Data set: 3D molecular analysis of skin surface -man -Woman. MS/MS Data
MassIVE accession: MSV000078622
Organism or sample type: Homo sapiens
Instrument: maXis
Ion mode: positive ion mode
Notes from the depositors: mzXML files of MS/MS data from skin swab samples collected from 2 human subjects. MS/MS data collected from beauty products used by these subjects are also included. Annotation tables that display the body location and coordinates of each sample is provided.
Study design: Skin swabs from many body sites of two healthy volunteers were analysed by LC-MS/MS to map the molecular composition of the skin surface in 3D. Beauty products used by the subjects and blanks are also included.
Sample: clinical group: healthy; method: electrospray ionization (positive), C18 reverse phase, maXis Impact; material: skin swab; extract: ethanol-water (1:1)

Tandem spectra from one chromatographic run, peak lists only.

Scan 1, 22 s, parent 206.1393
M/Z  Relative
206.137  1.000
170.016  0.155
188.129  0.143
115.036  0.141
124.056  0.141
192.811  0.136
129.005  0.124
188.084  0.112
145.950  0.109
134.077  0.107
188.958  0.107
97.031  0.102
146.048  0.100
175.022  0.100
105.012  0.098
204.179  0.098
171.968  0.095
166.089  0.093
130.052  0.088
140.034  0.086
146.997  0.069
186.893  0.069

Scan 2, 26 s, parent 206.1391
M/Z  Relative
206.137  1.000
102.060  0.095
164.856  0.090
141.962  0.081
81.915  0.076
154.860  0.074
142.062  0.073
171.121  0.071
122.939  0.068
128.956  0.066
188.158  0.066
193.126  0.062
97.974  0.056
109.935  0.056
115.964  0.047
74.882  0.022
177.901  0.008

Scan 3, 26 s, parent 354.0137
M/Z  Relative
351.282  1.000
160.133  0.606
196.083  0.535
312.014  0.505
218.172  0.485
298.022  0.475
224.079  0.465
302.907  0.465
228.119  0.455
166.092  0.434
268.037  0.434
123.963  0.404
266.026  0.404
208.022  0.394
337.017  0.374
211.047  0.354
276.983  0.354
136.996  0.344
336.009  0.344
351.192  0.323
290.804  0.313
81.902  0.303

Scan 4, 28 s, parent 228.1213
M/Z  Relative
228.119  1.000
105.039  0.221
94.964  0.209
187.128  0.205
169.091  0.194
188.022  0.190
169.060  0.186
167.068  0.179
113.963  0.175
135.056  0.175
209.091  0.175
215.152  0.175
186.986  0.171
139.002  0.167
76.030  0.163
166.091  0.160
128.937  0.156
154.981  0.156
195.067  0.148
177.050  0.145
98.957  0.133
151.074  0.133

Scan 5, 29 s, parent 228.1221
M/Z  Relative
228.119  1.000
185.937  0.178
157.983  0.157
169.977  0.151
138.990  0.142
130.961  0.136
166.088  0.136
167.063  0.133
121.103  0.130
215.988  0.127
120.083  0.124
99.974  0.121
155.969  0.115
141.991  0.112
128.949  0.106
181.041  0.106
164.036  0.103
199.048  0.100
167.091  0.094
113.961  0.085
198.080  0.066
150.039  0.063

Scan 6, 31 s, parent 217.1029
M/Z  Relative
217.104  1.000
215.088  0.343
179.113  0.177
197.076  0.177
159.084  0.173
149.007  0.169
133.929  0.161
147.193  0.154
176.928  0.150
179.033  0.150
177.026  0.138
182.964  0.126
197.051  0.118
192.993  0.110
123.158  0.067
170.094  0.039

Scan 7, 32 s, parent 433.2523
M/Z  Relative
228.121  1.000
183.975  0.205
130.122  0.172
256.038  0.162
293.191  0.156
313.036  0.146
403.247  0.146
307.235  0.140
417.417  0.130
225.153  0.127
189.038  0.123
225.111  0.120
388.960  0.117
331.218  0.110
341.221  0.110
417.933  0.110
167.086  0.104
393.235  0.097
303.095  0.094
228.971  0.091
371.936  0.065

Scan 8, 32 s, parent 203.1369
M/Z  Relative
132.105  1.000
188.124  0.957
113.059  0.886
187.136  0.757
201.123  0.757
195.114  0.714
182.980  0.657
120.068  0.600
141.131  0.600
146.048  0.557
201.154  0.557
141.053  0.543
168.078  0.543
170.112  0.529
188.049  0.529
163.935  0.500
187.212  0.471

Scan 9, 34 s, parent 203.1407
M/Z  Relative
201.109  1.000
187.997  0.860
184.951  0.825
146.060  0.807
169.080  0.807
132.105  0.790
160.099  0.772
187.092  0.719
188.131  0.684
100.931  0.667
145.926  0.649
186.953  0.246
164.995  0.088

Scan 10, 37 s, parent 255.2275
M/Z  Relative
166.085  1.000
220.114  0.945
239.153  0.818
155.038  0.800
139.982  0.746
231.980  0.709
219.188  0.673
253.252  0.673
143.899  0.655
240.138  0.600
197.076  0.563
239.130  0.364
100.016  0.236
221.193  0.200
192.220  0.109

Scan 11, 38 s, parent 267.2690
M/Z  Relative
191.181  1.000
239.931  0.851
95.088  0.834
265.143  0.817
100.995  0.784
207.056  0.767
127.073  0.733
244.114  0.733
113.967  0.700
179.076  0.700
207.093  0.667
250.073  0.567
148.119  0.533
190.082  0.533
195.028  0.317
169.120  0.217

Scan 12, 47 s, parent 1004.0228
M/Z  Relative
944.000  1.000
455.977  0.397
787.474  0.325
739.316  0.317
621.770  0.286
512.734  0.278
436.920  0.246
554.896  0.246
757.090  0.246
771.400  0.246
821.173  0.246
944.062  0.246
914.024  0.222
945.003  0.222
250.067  0.214
792.323  0.214
519.797  0.206
654.837  0.206
774.531  0.206
946.008  0.206
828.404  0.182
197.079  0.127

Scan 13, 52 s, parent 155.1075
M/Z  Relative
153.052  1.000
135.002  0.895
133.023  0.877
97.068  0.860
124.920  0.105

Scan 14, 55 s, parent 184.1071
M/Z  Relative
96.118  1.000
147.085  0.960
130.059  0.882
141.960  0.882
150.066  0.882
141.979  0.863
184.106  0.843
165.001  0.823
131.972  0.784
139.056  0.784
127.042  0.725
107.091  0.706
97.968  0.686
163.932  0.627
165.211  0.510
92.879  0.098

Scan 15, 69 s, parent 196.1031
M/Z  Relative
174.996  1.000
81.058  0.948
183.104  0.862
159.114  0.724
176.029  0.724
165.068  0.707
154.969  0.655

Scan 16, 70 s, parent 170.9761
M/Z  Relative
110.974  1.000
153.065  0.484
151.077  0.459
155.071  0.426
121.066  0.410
150.044  0.410
169.058  0.402
141.991  0.361
154.096  0.303
125.985  0.295
170.973  0.295
116.003  0.287

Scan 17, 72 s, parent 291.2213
M/Z  Relative
123.047  1.000
161.134  0.981
236.118  0.962
181.061  0.906
140.107  0.830
247.046  0.830
291.225  0.811
249.001  0.774
289.154  0.774
249.885  0.736
143.129  0.679
252.108  0.679
160.132  0.642
271.184  0.623
289.113  0.604
249.938  0.585
229.118  0.509
250.968  0.472
162.996  0.453
151.079  0.377
249.067  0.264

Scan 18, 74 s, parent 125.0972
M/Z  Relative
125.100  1.000
107.086  0.631
105.957  0.515
89.938  0.408
100.995  0.408
123.052  0.388
109.025  0.369
123.100  0.350
123.131  0.340
110.981  0.320

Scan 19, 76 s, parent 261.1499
M/Z  Relative
187.923  1.000
127.084  0.889
157.102  0.815
132.102  0.797
188.970  0.797
199.101  0.778
244.117  0.667
127.977  0.648
132.968  0.648
156.950  0.630
131.002  0.556

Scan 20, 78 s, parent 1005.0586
M/Z  Relative
943.993  1.000
789.475  0.373
674.064  0.356
209.071  0.347
944.997  0.339
505.035  0.322
636.938  0.313
778.042  0.297
891.060  0.280
183.096  0.254
771.887  0.254
877.785  0.246
974.612  0.186
881.072  0.178
945.782  0.102
642.127  0.059
653.875  0.042

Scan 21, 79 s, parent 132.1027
M/Z  Relative
132.102  1.000
130.161  0.423
112.040  0.062

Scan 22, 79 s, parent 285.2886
M/Z  Relative
283.134  1.000
177.132  0.980
155.187  0.941
244.932  0.882
265.229  0.882
237.008  0.804
153.129  0.784
243.231  0.784
251.166  0.765
193.993  0.647
265.255  0.647
200.167  0.588
135.120  0.569
263.082  0.549
164.978  0.510
174.104  0.333
247.784  0.294
261.238  0.196
282.903  0.098

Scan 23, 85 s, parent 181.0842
M/Z  Relative
141.964  1.000
139.960  0.682
144.992  0.577
96.028  0.565
103.920  0.553
124.049  0.518
112.952  0.471
101.968  0.447
137.059  0.447
153.124  0.424
126.993  0.376

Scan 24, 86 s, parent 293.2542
M/Z  Relative
114.090  1.000
98.112  0.939
290.200  0.918
139.036  0.878
257.154  0.857
187.041  0.816
211.976  0.816
246.058  0.816
291.093  0.796
160.135  0.776
274.056  0.776
149.010  0.755
183.097  0.755
215.129  0.735
161.136  0.653
291.195  0.633
291.161  0.531
179.068  0.327
267.800  0.143

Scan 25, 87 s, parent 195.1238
M/Z  Relative
164.991  1.000
136.079  0.539
137.055  0.412
128.985  0.402
135.051  0.363
154.957  0.333
176.979  0.157
163.016  0.108
162.090  0.049

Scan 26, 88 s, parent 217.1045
M/Z  Relative
217.104  1.000
168.988  0.438
201.114  0.411
177.013  0.402
166.090  0.393
110.972  0.348
141.013  0.205
93.113  0.045

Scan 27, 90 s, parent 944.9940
M/Z  Relative
944.991  1.000
803.867  0.791
895.183  0.537
309.115  0.522
814.942  0.492
866.753  0.492
787.693  0.478
627.047  0.462
643.863  0.448
531.635  0.433
556.210  0.418
847.068  0.403
568.993  0.373
799.815  0.373
859.311  0.343
819.590  0.298
301.344  0.269
472.879  0.269
928.020  0.179
826.076  0.134
845.754  0.075

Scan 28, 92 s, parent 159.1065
M/Z  Relative
141.958  1.000
141.092  0.571
144.081  0.467
97.966  0.400
111.081  0.381
113.098  0.362
141.051  0.362
157.079  0.352
97.929  0.343
135.943  0.267

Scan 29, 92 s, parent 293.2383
M/Z  Relative
160.134  1.000
230.987  0.594
248.916  0.573
291.160  0.552
124.051  0.500
274.158  0.500
123.045  0.479
147.048  0.458
161.141  0.458
199.166  0.458
177.008  0.437
291.279  0.437
150.024  0.427
86.081  0.417
177.962  0.417
119.084  0.396
171.136  0.396
273.213  0.354
232.854  0.344
236.130  0.344
174.990  0.333
247.108  0.312

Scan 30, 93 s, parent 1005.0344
M/Z  Relative
943.990  1.000
826.223  0.421
944.980  0.371
763.313  0.343
426.196  0.336
469.958  0.271
727.481  0.271
516.875  0.264
537.773  0.257
922.009  0.243
560.757  0.221
815.850  0.207
888.775  0.186
889.142  0.071
121.125  0.036
928.504  0.036
